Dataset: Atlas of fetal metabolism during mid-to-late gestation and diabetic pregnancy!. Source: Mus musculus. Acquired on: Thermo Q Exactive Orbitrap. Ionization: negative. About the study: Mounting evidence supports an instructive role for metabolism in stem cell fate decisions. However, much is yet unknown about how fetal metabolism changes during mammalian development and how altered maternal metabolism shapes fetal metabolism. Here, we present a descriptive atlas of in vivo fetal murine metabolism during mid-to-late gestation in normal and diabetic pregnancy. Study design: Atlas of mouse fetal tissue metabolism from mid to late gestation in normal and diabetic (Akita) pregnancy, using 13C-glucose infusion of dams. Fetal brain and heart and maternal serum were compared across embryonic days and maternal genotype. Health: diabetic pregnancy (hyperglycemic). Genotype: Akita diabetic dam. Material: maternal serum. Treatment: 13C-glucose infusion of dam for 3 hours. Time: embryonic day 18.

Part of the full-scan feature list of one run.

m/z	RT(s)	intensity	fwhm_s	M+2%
160.963	1236	3.3e4	297	-
185.028	1236	1.7e4	28	-
126.054	1236	1.3e4	391	-
182.980	1247	2.2e4	35	-
414.881	1247	1.3e4	193	-
194.951	1254	1.8e5	289	-
254.918	1261	2.7e5	289	-
134.984	1261	8.2e4	304	-
294.910	1261	5.9e4	296	-
294.922	1261	1.3e4	276	-
154.971	1265	6.2e4	254	-
232.948	1265	3.9e4	232	-
315.884	1265	2.9e4	281	-
630.776	1265	1.3e4	242	-
172.969	1268	3.7e5	286	-
182.897	1268	8.3e4	74	-
173.968	1268	2.3e4	250	-
372.913	1268	1.6e4	259	-
448.869	1268	1.5e4	157	-
566.838	1268	1.3e4	221	-
314.884	1272	1.7e5	278	-
251.946	1272	5.2e4	246	-
370.892	1272	2.3e4	200	-
256.915	1272	2.0e4	286	-
492.833	1272	1.6e4	265	-
174.966	1272	1.4e4	282	-
101.059	1275	3.4e5	31	-
492.858	1275	1.8e4	211	-
526.845	1275	1.5e4	238	-
332.895	1279	8.1e4	271	-
392.861	1279	6.2e4	263	-
252.943	1279	3.2e4	250	-
316.881	1279	1.7e4	267	-
328.923	1282	2.9e5	274	-
182.896	1282	6.2e4	25	-
414.843	1282	5.2e4	284	-
354.902	1289	2.0e4	238	-
198.916	1289	1.3e4	182	-
178.974	1293	3.2e4	297	-
185.028	1293	1.7e4	28	-
183.030	1296	5.5e4	31	-
330.920	1296	3.0e4	259	-
124.039	1300	2.8e4	383	-
288.069	1300	1.8e4	242	-
272.928	1300	1.4e4	264	-
447.994	1303	1.8e4	217	-
182.930	1307	4.4e4	21	-
96.958	1310	1.6e4	304	-
154.958	1314	9.1e4	282	-
416.830	1314	1.4e4	229	-
182.930	1317	3.5e4	25	-
235.952	1317	2.9e4	144	-
94.968	1317	1.5e4	66	-
183.028	1321	8.3e4	25	-
198.948	1321	2.7e4	257	-
74.023	1321	2.2e4	342	-
176.934	1324	5.7e4	167	-
94.982	1324	1.6e4	91	-
276.925	1328	2.9e4	253	-
184.895	1328	2.4e4	49	-
94.955	1328	1.3e4	35	-
250.946	1331	4.1e5	274	-
179.054	1331	5.6e4	312	-
232.936	1331	2.0e4	267	-
296.881	1331	1.3e4	300	-
183.028	1335	7.6e4	21	-
182.930	1335	4.3e4	71	-
292.915	1335	3.6e4	232	-
243.979	1338	3.6e4	296	-
182.898	1345	7.2e4	73	-
112.934	1352	1.9e4	146	-
74.992	1355	2.2e4	300	-
140.964	1359	5.2e4	285	-
125.034	1359	2.4e4	93	-
166.060	1359	1.5e4	136	-
82.028	1359	1.4e4	215	-
415.842	1359	1.3e4	289	-
114.950	1362	4.8e4	274	-
109.039	1362	4.4e4	89	-
180.957	1362	4.2e4	285	-
83.023	1362	3.1e4	54	-
136.050	1362	2.6e4	69	-
113.034	1362	1.8e4	163	-
121.039	1362	1.7e4	219	-
148.050	1362	1.7e4	69	-
122.034	1362	1.6e4	68	-
134.034	1362	1.5e4	69	-
110.034	1362	1.5e4	86	-
132.055	1362	1.4e4	48	-
182.987	1365	7.7e4	37	-
312.913	1365	2.0e4	30	-
312.010	1369	6.6e4	96	-
290.028	1369	6.3e4	259	-
272.017	1369	3.8e4	47	-
377.981	1369	3.5e4	23	-
316.043	1369	2.2e4	107	-
394.858	1369	1.4e4	310	-
183.029	1372	7.8e4	20	-
106.039	1372	6.7e4	44	-
156.953	1372	2.1e4	33	-
